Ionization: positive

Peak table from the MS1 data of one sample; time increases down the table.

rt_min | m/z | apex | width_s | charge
17.17 | 534.505 | 4.5e1 | 7 | -
17.17 | 659.623 | 4.5e1 | 5 | -
17.17 | 733.527 | 3.8e1 | 3 | -
17.17 | 731.503 | 3.5e1 | 6 | -
17.17 | 525.516 | 3.4e1 | 5 | -
17.17 | 371.281 | 3.1e1 | 5 | -
17.17 | 406.336 | 3.0e1 | 4 | -
17.17 | 729.698 | 2.3e1 | 4 | -
17.17 | 718.715 | 5.0e1 | 8 | -
17.17 | 487.372 | 4.5e1 | 6 | -
17.17 | 623.524 | 2.1e1 | 4 | -
17.18 | 419.328 | 4.7e1 | 6 | -
17.18 | 712.689 | 3.9e1 | 5 | -
17.18 | 706.508 | 3.8e1 | 4 | -
17.18 | 738.573 | 3.6e1 | 4 | -
17.18 | 508.493 | 3.2e1 | 4 | -
17.18 | 521.489 | 3.0e1 | 7 | -
17.19 | 574.538 | 5.7e1 | 13 | -
17.19 | 551.534 | 5.6e1 | 13 | -
17.19 | 419.321 | 5.5e1 | 10 | -
17.19 | 102.129 | 4.0e1 | 24 | -
17.19 | 691.700 | 3.2e1 | 5 | -
17.19 | 394.355 | 1.6e1 | 4 | -
17.20 | 844.650 | 4.7e1 | 6 | -
17.20 | 401.296 | 4.5e1 | 5 | -
17.20 | 556.585 | 3.2e1 | 4 | -
17.20 | 355.289 | 2.5e1 | 5 | -
17.20 | 327.257 | 1.8e1 | 10 | -
17.21 | 629.583 | 4.9e1 | 5 | -
17.21 | 357.269 | 4.2e1 | 4 | -
17.21 | 767.569 | 3.3e1 | 7 | -
17.21 | 736.734 | 2.7e1 | 4 | -
17.21 | 514.535 | 2.6e1 | 4 | -
17.21 | 746.548 | 2.5e1 | 4 | -
17.21 | 527.539 | 2.4e1 | 8 | -
17.21 | 477.419 | 1.5e1 | 5 | -
17.21 | 149.023 | 1.4e1 | 4 | -
17.22 | 702.705 | 4.5e1 | 4 | -
17.22 | 615.557 | 4.3e1 | 5 | -
17.22 | 700.671 | 4.0e1 | 5 | -
17.22 | 129.990 | 2.0e1 | 19 | -
17.22 | 469.447 | 1.4e1 | 3 | -
17.23 | 522.503 | 5.1e1 | 8 | -
17.23 | 537.514 | 4.8e1 | 14 | -
17.23 | 487.366 | 4.4e1 | 4 | -
17.23 | 549.526 | 4.4e1 | 5 | -
17.23 | 111.018 | 1.5e1 | 8 | -
17.23 | 762.769 | 1.4e1 | 5 | -
17.23 | 583.594 | 4.3e1 | 6 | -
17.23 | 543.455 | 2.6e1 | 5 | -
17.23 | 748.774 | 2.3e1 | 8 | -
17.23 | 583.490 | 2.0e1 | 6 | -
17.23 | 528.424 | 1.9e1 | 6 | -
17.24 | 553.556 | 5.4e1 | 15 | -
17.24 | 443.342 | 5.3e1 | 11 | -
17.24 | 728.681 | 4.4e1 | 6 | -
17.24 | 570.609 | 3.5e1 | 6 | -
17.24 | 498.503 | 3.4e1 | 13 | -
17.24 | 505.466 | 2.2e1 | 6 | -
17.25 | 649.640 | 5.9e1 | 6 | -
17.25 | 575.527 | 5.5e1 | 3 | -
17.25 | 561.520 | 5.3e1 | 6 | -
17.25 | 526.441 | 3.9e1 | 10 | -
17.25 | 726.684 | 3.4e1 | 3 | -
17.25 | 385.297 | 3.3e1 | 7 | -
17.25 | 653.685 | 3.0e1 | 5 | -
17.25 | 492.459 | 2.2e1 | 5 | -
17.25 | 698.224 | 1.7e1 | 4 | -
17.25 | 226.952 | 1.7e1 | 6 | -
17.25 | 304.981 | 1.5e1 | 4 | -
17.26 | 526.538 | 5.4e1 | 10 | -
17.26 | 656.621 | 5.1e1 | 7 | -
17.26 | 629.569 | 4.6e1 | 4 | -
17.26 | 724.676 | 3.1e1 | 5 | -
17.26 | 544.474 | 2.2e1 | 4 | -
17.26 | 226.957 | 2.0e1 | 14 | -
17.26 | 136.025 | 1.6e1 | 4 | -
17.27 | 686.664 | 5.3e1 | 4 | -
17.27 | 510.504 | 5.2e1 | 7 | -
17.27 | 586.528 | 4.6e1 | 9 | -
17.27 | 698.659 | 4.2e1 | 8 | -
17.27 | 703.678 | 3.8e1 | 8 | -
17.27 | 541.554 | 2.8e1 | 7 | -
17.28 | 647.622 | 5.7e1 | 4 | -
17.28 | 534.499 | 5.4e1 | 4 | -
17.28 | 519.475 | 2.7e1 | 6 | -
17.28 | 581.576 | 5.9e1 | 5 | -
17.28 | 645.615 | 5.3e1 | 8 | -
17.28 | 601.540 | 4.6e1 | 5 | -
17.28 | 520.484 | 4.3e1 | 6 | -
17.28 | 573.508 | 4.2e1 | 6 | -
17.28 | 575.537 | 3.8e1 | 3 | -
17.28 | 102.094 | 2.2e1 | 4 | -
17.28 | 530.461 | 2.1e1 | 7 | -
17.29 | 600.548 | 5.2e1 | 5 | -
17.29 | 487.368 | 4.5e1 | 3 | -
17.29 | 583.605 | 3.6e1 | 3 | -
17.29 | 391.290 | 3.2e1 | 3 | -
17.29 | 528.555 | 3.0e1 | 5 | -
17.29 | 735.793 | 1.1e1 | 5 | -
17.30 | 509.488 | 3.7e1 | 4 | -
17.30 | 533.492 | 3.3e1 | 5 | -
17.30 | 124.091 | 2.0e1 | 6 | -
17.30 | 400.317 | 1.9e1 | 7 | -
17.30 | 407.335 | 1.7e1 | 12 | -
17.31 | 567.564 | 5.3e1 | 7 | -
17.31 | 626.654 | 4.3e1 | 6 | -
17.31 | 696.652 | 3.8e1 | 6 | -
17.31 | 265.967 | 2.7e1 | 7 | -
17.31 | 410.364 | 2.2e1 | 3 | -
17.31 | 124.087 | 1.4e1 | 4 | -
17.32 | 647.633 | 5.8e1 | 11 | -
17.32 | 589.554 | 5.5e1 | 7 | -
17.32 | 537.524 | 4.4e1 | 7 | -
17.32 | 523.511 | 4.3e1 | 11 | -
17.32 | 146.983 | 3.9e1 | 9 | -
17.32 | 102.131 | 3.5e1 | 11 | -
17.32 | 528.424 | 2.6e1 | 8 | -
17.32 | 473.365 | 2.3e1 | 6 | -
17.33 | 534.508 | 5.3e1 | 8 | -
17.33 | 629.587 | 5.1e1 | 4 | -
17.33 | 401.293 | 4.3e1 | 9 | -
17.33 | 103.960 | 3.0e1 | 26 | -
17.34 | 563.536 | 5.5e1 | 11 | -
17.34 | 615.553 | 5.2e1 | 3 | -
17.34 | 694.497 | 5.1e1 | 5 | -
17.34 | 657.604 | 4.5e1 | 3 | -
17.34 | 508.485 | 3.9e1 | 5 | -
17.34 | 556.582 | 3.3e1 | 9 | -
17.34 | 558.505 | 3.3e1 | 5 | -
17.34 | 544.488 | 2.7e1 | 3 | -
17.34 | 394.354 | 2.3e1 | 4 | -
17.34 | 653.704 | 2.1e1 | 4 | -
17.34 | 668.622 | 5.0e1 | 5 | -
17.34 | 355.284 | 2.9e1 | 10 | -
17.34 | 653.567 | 2.7e1 | 6 | -
17.34 | 393.315 | 1.9e1 | 3 | -
17.35 | 445.324 | 3.1e1 | 7 | -
17.35 | 102.127 | 2.9e1 | 5 | -
17.35 | 514.536 | 2.4e1 | 10 | -
17.35 | 741.695 | 1.5e1 | 4 | -
17.35 | 486.513 | 1.2e1 | 4 | -
17.36 | 625.647 | 4.9e1 | 5 | -
17.36 | 512.520 | 4.4e1 | 23 | -
17.36 | 146.985 | 3.4e1 | 4 | -
17.36 | 583.607 | 3.3e1 | 6 | -
17.36 | 597.515 | 3.1e1 | 7 | -
17.37 | 700.679 | 4.8e1 | 6 | -
17.37 | 611.633 | 4.5e1 | 6 | -
17.37 | 671.624 | 3.6e1 | 7 | -
17.37 | 429.323 | 3.3e1 | 7 | -
17.37 | 327.260 | 1.9e1 | 5 | -
17.37 | 102.091 | 1.8e1 | 5 | -
17.37 | 477.416 | 1.6e1 | 4 | -
17.37 | 463.395 | 1.5e1 | 7 | -
17.38 | 565.562 | 5.3e1 | 12 | -
17.38 | 663.661 | 4.5e1 | 5 | -
17.38 | 570.490 | 4.4e1 | 5 | -
17.38 | 651.673 | 4.3e1 | 4 | -
17.38 | 763.544 | 4.3e1 | 5 | -
17.38 | 682.651 | 4.3e1 | 3 | -
17.38 | 691.525 | 4.1e1 | 5 | -
17.38 | 597.617 | 3.9e1 | 12 | -
17.38 | 726.698 | 3.0e1 | 5 | -
17.38 | 129.989 | 2.7e1 | 12 | -
17.38 | 518.477 | 2.7e1 | 5 | -
17.38 | 366.318 | 1.3e1 | 4 | -
17.39 | 524.524 | 5.7e1 | 10 | -
17.39 | 574.535 | 5.5e1 | 8 | -
17.39 | 571.508 | 3.9e1 | 4 | -
17.39 | 511.507 | 2.9e1 | 3 | -
17.39 | 341.269 | 2.2e1 | 6 | -
17.39 | 510.493 | 5.3e1 | 5 | -
17.39 | 526.539 | 4.8e1 | 4 | -
17.39 | 601.533 | 4.7e1 | 4 | -
17.39 | 546.502 | 4.5e1 | 17 | -
17.39 | 600.535 | 4.3e1 | 5 | -
17.39 | 555.573 | 3.2e1 | 9 | -
17.39 | 484.490 | 2.1e1 | 5 | -
17.39 | 491.442 | 2.1e1 | 9 | -
17.40 | 522.510 | 5.5e1 | 8 | -
17.40 | 561.523 | 5.4e1 | 5 | -
17.40 | 692.687 | 5.3e1 | 5 | -
17.40 | 521.485 | 3.5e1 | 5 | -
17.40 | 495.480 | 2.1e1 | 5 | -
17.40 | 394.348 | 1.7e1 | 5 | -
17.41 | 565.552 | 5.5e1 | 12 | -
17.41 | 615.566 | 5.1e1 | 8 | -
17.41 | 718.717 | 5.0e1 | 4 | -
17.41 | 661.647 | 4.9e1 | 7 | -
17.41 | 560.522 | 4.9e1 | 7 | -
17.41 | 600.560 | 4.6e1 | 5 | -
17.41 | 508.491 | 3.7e1 | 10 | -
17.41 | 498.509 | 3.2e1 | 12 | -
17.41 | 545.486 | 2.9e1 | 5 | -
17.41 | 466.430 | 2.4e1 | 6 | -
17.42 | 589.546 | 5.6e1 | 4 | -
17.42 | 702.687 | 5.3e1 | 6 | -
17.42 | 406.340 | 2.9e1 | 7 | -
17.42 | 738.666 | 2.8e1 | 4 | -
17.42 | 273.169 | 2.5e1 | 5 | -
17.42 | 482.490 | 1.5e1 | 5 | -
17.42 | 145.975 | 1.0e1 | 4 | -
17.43 | 182.194 | 5.5e1 | 5 | -
17.43 | 124.089 | 1.9e1 | 11 | -
17.43 | 421.355 | 1.4e1 | 3 | -
17.44 | 357.272 | 5.3e1 | 7 | -
17.44 | 704.700 | 4.9e1 | 4 | -
17.44 | 537.515 | 4.8e1 | 9 | -
17.44 | 520.485 | 4.7e1 | 11 | -
17.44 | 611.634 | 4.2e1 | 4 | -
17.44 | 406.336 | 3.3e1 | 18 | -
17.44 | 489.353 | 3.0e1 | 6 | -
17.44 | 523.514 | 2.8e1 | 4 | -
17.44 | 558.502 | 2.6e1 | 4 | -
17.44 | 449.382 | 1.7e1 | 4 | -
17.45 | 672.648 | 5.9e1 | 8 | -
17.45 | 628.577 | 5.3e1 | 6 | -
17.45 | 534.502 | 4.6e1 | 8 | -
17.45 | 675.671 | 3.8e1 | 4 | -
17.45 | 709.508 | 3.0e1 | 4 | 1
17.45 | 768.710 | 2.0e1 | 4 | -
17.45 | 440.359 | 1.5e1 | 5 | -
17.45 | 551.533 | 4.9e1 | 7 | -
17.45 | 655.616 | 4.9e1 | 4 | -
17.45 | 549.507 | 4.5e1 | 5 | -
17.45 | 511.494 | 2.8e1 | 4 | -
17.45 | 102.089 | 2.7e1 | 9 | -
17.45 | 454.397 | 2.2e1 | 5 | -
17.45 | 528.430 | 2.0e1 | 4 | -
17.45 | 444.356 | 1.6e1 | 7 | -
17.46 | 670.630 | 4.6e1 | 5 | -
17.46 | 699.622 | 4.1e1 | 4 | -
17.46 | 694.495 | 2.3e1 | 3 | -
17.47 | 643.600 | 4.6e1 | 11 | -
17.47 | 573.515 | 3.6e1 | 6 | -
17.48 | 575.528 | 4.8e1 | 11 | -
17.48 | 521.489 | 3.2e1 | 3 | -
17.48 | 497.492 | 2.3e1 | 5 | -
17.48 | 782.750 | 1.3e1 | 5 | -
17.49 | 615.556 | 5.2e1 | 11 | -
17.49 | 708.535 | 4.2e1 | 4 | -
17.49 | 535.509 | 3.8e1 | 8 | -
17.49 | 413.282 | 3.6e1 | 13 | -
17.50 | 659.615 | 5.8e1 | 17 | -
17.50 | 686.661 | 5.4e1 | 5 | -
17.50 | 526.534 | 5.3e1 | 3 | -
17.50 | 522.502 | 5.3e1 | 7 | -
17.50 | 520.491 | 3.9e1 | 3 | -
17.50 | 661.491 | 3.6e1 | 6 | -
17.50 | 112.091 | 1.5e1 | 5 | -
17.50 | 663.658 | 5.8e1 | 22 | -
17.50 | 716.696 | 5.5e1 | 6 | -
17.50 | 718.697 | 4.6e1 | 6 | -
17.50 | 525.522 | 4.1e1 | 10 | -
17.50 | 583.599 | 3.9e1 | 6 | -
17.50 | 703.697 | 3.3e1 | 3 | -
17.50 | 585.515 | 2.9e1 | 7 | -
17.50 | 765.540 | 2.4e1 | 4 | -
17.50 | 226.954 | 2.3e1 | 6 | -
17.50 | 491.429 | 2.2e1 | 3 | -
17.50 | 136.023 | 1.4e1 | 4 | -
17.51 | 665.673 | 5.2e1 | 4 | -
17.51 | 385.297 | 4.0e1 | 10 | -
17.51 | 571.499 | 3.7e1 | 8 | -
17.51 | 443.342 | 3.3e1 | 4 | -
17.52 | 700.656 | 5.6e1 | 5 | -
17.52 | 617.588 | 5.5e1 | 5 | -
17.52 | 655.602 | 4.8e1 | 4 | -
17.52 | 598.617 | 4.6e1 | 6 | -
17.52 | 539.530 | 4.6e1 | 8 | -
17.52 | 510.517 | 4.1e1 | 6 | -
17.52 | 707.691 | 3.8e1 | 4 | -
17.52 | 545.480 | 3.4e1 | 8 | -
17.52 | 509.495 | 3.0e1 | 10 | -
17.53 | 526.545 | 5.2e1 | 4 | -
17.53 | 684.640 | 4.9e1 | 4 | -
17.53 | 494.476 | 2.9e1 | 7 | -
17.53 | 502.449 | 1.7e1 | 6 | -
17.53 | 410.360 | 1.5e1 | 5 | -
17.54 | 686.647 | 5.6e1 | 3 | -
17.54 | 553.557 | 5.1e1 | 3 | -
17.54 | 560.522 | 5.0e1 | 7 | -
17.54 | 657.608 | 4.2e1 | 7 | -
17.54 | 599.518 | 3.1e1 | 5 | -
17.54 | 513.417 | 2.4e1 | 4 | -
17.54 | 723.705 | 2.4e1 | 4 | -
17.54 | 339.349 | 2.3e1 | 4 | -
17.54 | 102.093 | 2.3e1 | 4 | -
17.54 | 529.440 | 2.3e1 | 4 | -
17.54 | 518.473 | 2.2e1 | 6 | -
17.55 | 540.556 | 5.6e1 | 7 | -
17.55 | 574.530 | 5.3e1 | 8 | -
17.55 | 535.500 | 4.7e1 | 10 | -
17.55 | 559.496 | 4.4e1 | 22 | -
17.55 | 612.561 | 3.2e1 | 4 | -
17.55 | 506.469 | 2.8e1 | 9 | -
17.55 | 740.705 | 2.6e1 | 3 | -
17.55 | 612.656 | 2.4e1 | 5 | -
17.55 | 528.435 | 2.3e1 | 8 | -
17.55 | 391.284 | 1.9e1 | 5 | -
17.56 | 581.590 | 5.8e1 | 6 | -
17.56 | 628.583 | 5.3e1 | 2 | -
17.56 | 560.512 | 5.0e1 | 11 | -
17.56 | 586.534 | 4.6e1 | 8 | -
17.56 | 355.288 | 2.0e1 | 4 | -
17.56 | 705.528 | 1.4e1 | 4 | -
17.56 | 429.323 | 3.6e1 | 10 | -
17.56 | 514.530 | 2.7e1 | 7 | -
17.57 | 551.539 | 5.2e1 | 4 | -
17.57 | 656.613 | 4.8e1 | 5 | -
17.57 | 401.292 | 3.5e1 | 6 | -
17.57 | 724.688 | 3.3e1 | 5 | -
17.57 | 543.456 | 2.9e1 | 3 | -
17.57 | 341.269 | 2.3e1 | 4 | -
17.57 | 327.255 | 2.2e1 | 4 | -
17.58 | 615.563 | 4.7e1 | 5 | -
17.58 | 556.594 | 3.1e1 | 7 | -
17.58 | 415.304 | 2.5e1 | 7 | -
17.58 | 497.481 | 2.0e1 | 3 | -
17.59 | 357.266 | 5.6e1 | 12 | -
17.59 | 445.325 | 4.1e1 | 8 | -
17.59 | 510.504 | 3.6e1 | 5 | -
17.59 | 443.339 | 3.5e1 | 9 | -
17.59 | 385.305 | 3.1e1 | 5 | -
17.59 | 625.664 | 2.7e1 | 6 | -
17.59 | 124.091 | 2.0e1 | 5 | -
17.59 | 143.155 | 1.5e1 | 3 | -
17.60 | 577.555 | 4.6e1 | 3 | -
17.60 | 657.620 | 4.0e1 | 10 | -
17.60 | 509.477 | 2.8e1 | 5 | -
17.60 | 745.732 | 2.1e1 | 8 | -
17.60 | 471.365 | 1.0e1 | 5 | -
17.61 | 534.508 | 5.3e1 | 9 | -
17.61 | 645.607 | 4.7e1 | 4 | -
17.61 | 536.521 | 4.7e1 | 4 | -
17.61 | 655.609 | 4.3e1 | 5 | -
17.61 | 572.518 | 3.9e1 | 4 | -
17.61 | 487.376 | 3.0e1 | 12 | -
17.61 | 584.621 | 2.8e1 | 9 | -
17.61 | 730.693 | 4.5e1 | 7 | -
17.61 | 141.142 | 3.7e1 | 4 | -
17.62 | 626.598 | 5.7e1 | 5 | -
17.62 | 649.642 | 5.6e1 | 5 | -
17.62 | 469.935 | 2.8e1 | 7 | -
17.62 | 619.446 | 1.7e1 | 6 | -
17.62 | 752.510 | 1.4e1 | 3 | -
17.62 | 173.081 | 1.2e1 | 3 | -
17.63 | 665.663 | 4.5e1 | 5 | -
17.63 | 686.666 | 4.4e1 | 6 | -
17.63 | 627.561 | 4.4e1 | 9 | -
17.63 | 362.935 | 3.4e1 | 6 | -
17.63 | 593.449 | 1.1e1 | 2 | -
17.64 | 546.506 | 4.9e1 | 21 | -
17.64 | 129.991 | 3.8e1 | 10 | -
17.64 | 498.912 | 2.8e1 | 7 | -
17.64 | 663.472 | 2.7e1 | 12 | -
17.64 | 466.430 | 2.5e1 | 10 | -
17.64 | 102.093 | 2.3e1 | 5 | -
17.64 | 530.471 | 2.2e1 | 7 | -
17.64 | 475.400 | 1.4e1 | 3 | -
17.64 | 802.809 | 1.4e1 | 4 | -
17.65 | 647.614 | 5.9e1 | 7 | -
17.65 | 573.507 | 4.3e1 | 5 | -
17.65 | 714.681 | 4.1e1 | 7 | -
17.65 | 217.108 | 3.3e1 | 10 | -
17.65 | 555.576 | 3.1e1 | 6 | -
17.65 | 498.516 | 2.6e1 | 5 | -
17.65 | 415.297 | 1.9e1 | 7 | -
17.65 | 528.554 | 1.7e1 | 8 | -
17.65 | 745.616 | 1.7e1 | 4 | -
17.66 | 600.543 | 5.9e1 | 16 | -
17.66 | 696.663 | 5.6e1 | 5 | -
17.66 | 670.616 | 4.7e1 | 4 | -
17.66 | 547.502 | 4.5e1 | 20 | -
17.66 | 744.728 | 4.3e1 | 5 | -
17.66 | 533.485 | 3.6e1 | 12 | -
17.66 | 469.926 | 1.9e1 | 7 | -
17.66 | 621.411 | 1.5e1 | 6 | -
17.67 | 716.678 | 4.9e1 | 4 | -
17.67 | 683.636 | 4.2e1 | 9 | -
17.67 | 718.728 | 4.1e1 | 4 | -
17.67 | 627.554 | 3.8e1 | 9 | -
17.67 | 569.587 | 3.6e1 | 4 | -
17.67 | 544.489 | 2.5e1 | 5 | -
17.67 | 574.538 | 5.5e1 | 9 | -
17.67 | 561.513 | 5.4e1 | 3 | -
17.67 | 560.522 | 5.0e1 | 9 | -
17.67 | 304.980 | 2.2e1 | 10 | -
17.67 | 527.547 | 1.6e1 | 4 | -
17.68 | 551.529 | 5.3e1 | 8 | -
17.68 | 171.190 | 2.3e1 | 6 | -
17.68 | 399.315 | 2.3e1 | 3 | -
17.68 | 634.870 | 1.3e1 | 5 | -
17.69 | 654.623 | 5.7e1 | 4 | -
17.69 | 505.451 | 2.8e1 | 3 | -
17.69 | 627.654 | 2.0e1 | 4 | -
17.69 | 530.844 | 1.7e1 | 3 | -
17.69 | 136.026 | 1.5e1 | 5 | -
17.69 | 401.946 | 1.5e1 | 5 | -
